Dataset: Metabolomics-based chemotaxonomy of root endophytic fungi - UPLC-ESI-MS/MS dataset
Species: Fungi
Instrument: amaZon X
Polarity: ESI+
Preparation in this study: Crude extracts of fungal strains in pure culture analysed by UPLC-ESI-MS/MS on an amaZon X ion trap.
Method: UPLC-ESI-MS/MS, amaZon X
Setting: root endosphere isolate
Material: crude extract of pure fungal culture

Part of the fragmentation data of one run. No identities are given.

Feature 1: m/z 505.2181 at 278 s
m/z (Th) & Height \\
301.1617 & 30 \\
357.0697 & 15 \\
358.1010 & 31 \\
378.0946 & 12 \\
443.1228 & 14 \\
444.1365 & 15 \\
445.0500 & 10 \\
459.1834 & 37 \\
461.1547 & 11 \\
468.1885 & 14 \\
469.0545 & 16 \\
470.1546 & 11 \\
477.1369 & 50 \\
478.1909 & 22 \\
485.1331 & 20 \\
486.1599 & 39 \\
487.1531 & 100 \\
488.0881 & 30 \\

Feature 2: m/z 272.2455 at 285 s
m/z (Th) & Height \\
109.0905 & 100 \\
151.0182 & 43 \\
153.0692 & 39 \\
163.9593 & 16 \\
172.8343 & 13 \\
196.9416 & 21 \\
199.0730 & 18 \\
206.1873 & 36 \\
207.8965 & 21 \\
211.0294 & 14 \\
211.9896 & 32 \\
215.8600 & 14 \\
216.8846 & 24 \\
225.9899 & 14 \\
226.9540 & 33 \\
249.0219 & 13 \\
252.9220 & 35 \\
267.0326 & 14 \\

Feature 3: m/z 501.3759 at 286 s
m/z (Th) & Height \\
168.0757 & 4 \\
210.0027 & 3 \\
210.9619 & 2 \\
254.0883 & 6 \\
296.0840 & 10 \\
332.1241 & 2 \\
336.1694 & 3 \\
338.1012 & 6 \\
356.0820 & 100 \\
357.0436 & 17 \\
442.0401 & 2 \\
456.0474 & 5 \\
457.0670 & 3 \\
482.1480 & 6 \\
483.0783 & 3 \\
484.1554 & 5 \\

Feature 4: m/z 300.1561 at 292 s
m/z (Th) & Height \\
123.0472 & 11 \\
140.0697 & 10 \\
154.0427 & 4 \\
166.0951 & 10 \\
167.0473 & 9 \\
179.9630 & 6 \\
183.0252 & 7 \\
184.0796 & 100 \\
198.0369 & 6 \\
224.1258 & 23 \\
225.1575 & 5 \\
240.1763 & 16 \\
241.0752 & 5 \\
268.1375 & 4 \\
280.0619 & 10 \\
281.0392 & 24 \\
282.0975 & 51 \\
283.0654 & 14 \\

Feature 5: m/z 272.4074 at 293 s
m/z (Th) & Height \\
159.0367 & 16 \\
180.0127 & 39 \\
182.0527 & 25 \\
193.0867 & 38 \\
194.0660 & 24 \\
207.2108 & 19 \\
225.0571 & 24 \\
226.0144 & 14 \\
234.9931 & 17 \\
236.9277 & 15 \\
238.2228 & 24 \\
240.8676 & 15 \\
243.0524 & 16 \\
244.0336 & 37 \\
252.1752 & 23 \\
253.0117 & 100 \\
254.1258 & 64 \\
254.9936 & 24 \\

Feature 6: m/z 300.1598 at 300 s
m/z (Th) & Height \\
139.0214 & 23 \\
169.0881 & 12 \\
183.0220 & 32 \\
184.1186 & 69 \\
187.0542 & 27 \\
197.1602 & 14 \\
201.9944 & 12 \\
223.0260 & 16 \\
236.8638 & 29 \\
237.9890 & 15 \\
240.1092 & 24 \\
264.0176 & 14 \\
267.0346 & 100 \\
267.9727 & 17 \\
272.1157 & 12 \\
280.1258 & 58 \\
281.1269 & 70 \\
282.0847 & 30 \\

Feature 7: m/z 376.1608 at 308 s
m/z (Th) & Height \\
111.0461 & 3 \\
128.0892 & 4 \\
153.0202 & 4 \\
189.0378 & 10 \\
231.0257 & 22 \\
249.0569 & 18 \\
254.1066 & 4 \\
316.0747 & 8 \\
334.1643 & 4 \\
346.0797 & 3 \\
348.0464 & 2 \\
356.1964 & 3 \\
358.0725 & 100 \\
359.0987 & 6 \\

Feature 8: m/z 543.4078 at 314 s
m/z (Th) & Height \\
253.0083 & 6 \\
293.9892 & 3 \\
296.0834 & 3 \\
338.1069 & 16 \\
339.0633 & 3 \\
398.0975 & 100 \\
399.1049 & 24 \\
400.1807 & 3 \\
414.0233 & 5 \\
479.0255 & 2 \\
482.1822 & 3 \\
483.1611 & 10 \\
484.0939 & 2 \\
507.0972 & 3 \\
512.1421 & 9 \\
524.1237 & 6 \\
525.1558 & 4 \\
526.2603 & 4 \\

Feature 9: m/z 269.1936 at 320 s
m/z (Th) & Height \\
111.0884 & 13 \\
141.0519 & 41 \\
163.0853 & 7 \\
165.0290 & 20 \\
174.0902 & 7 \\
175.0685 & 12 \\
179.0711 & 9 \\
181.0991 & 7 \\
195.0974 & 11 \\
205.0524 & 11 \\
207.0291 & 69 \\
208.0783 & 7 \\
209.1027 & 60 \\
210.0560 & 7 \\
219.0242 & 25 \\
225.0645 & 47 \\
233.0805 & 28 \\
251.0860 & 100 \\

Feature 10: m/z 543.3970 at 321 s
m/z (Th) & Height \\
253.0260 & 4 \\
338.0668 & 8 \\
398.1266 & 100 \\
399.0858 & 19 \\
400.1187 & 4 \\
483.1434 & 10 \\

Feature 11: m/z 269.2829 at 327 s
m/z (Th) & Height \\
139.0539 & 7 \\
141.0299 & 21 \\
163.0798 & 5 \\
165.0233 & 12 \\
175.1299 & 10 \\
177.0785 & 5 \\
181.0681 & 10 \\
183.0180 & 5 \\
195.0285 & 6 \\
205.1439 & 7 \\
207.0425 & 70 \\
209.0721 & 36 \\
219.0169 & 13 \\
225.0735 & 26 \\
233.0781 & 31 \\
249.1174 & 12 \\
251.0754 & 100 \\
252.1414 & 8 \\

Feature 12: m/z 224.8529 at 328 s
m/z (Th) & Height \\
104.9786 & 22 \\
109.0420 & 28 \\
113.0777 & 22 \\
119.0096 & 12 \\
137.0334 & 21 \\
147.0000 & 15 \\
151.0721 & 21 \\
152.0804 & 15 \\
165.0391 & 65 \\
166.9938 & 13 \\
173.0156 & 11 \\
175.0113 & 10 \\
179.0177 & 40 \\
181.0075 & 10 \\
190.9547 & 12 \\
193.1181 & 11 \\
205.0482 & 53 \\
207.0380 & 100 \\
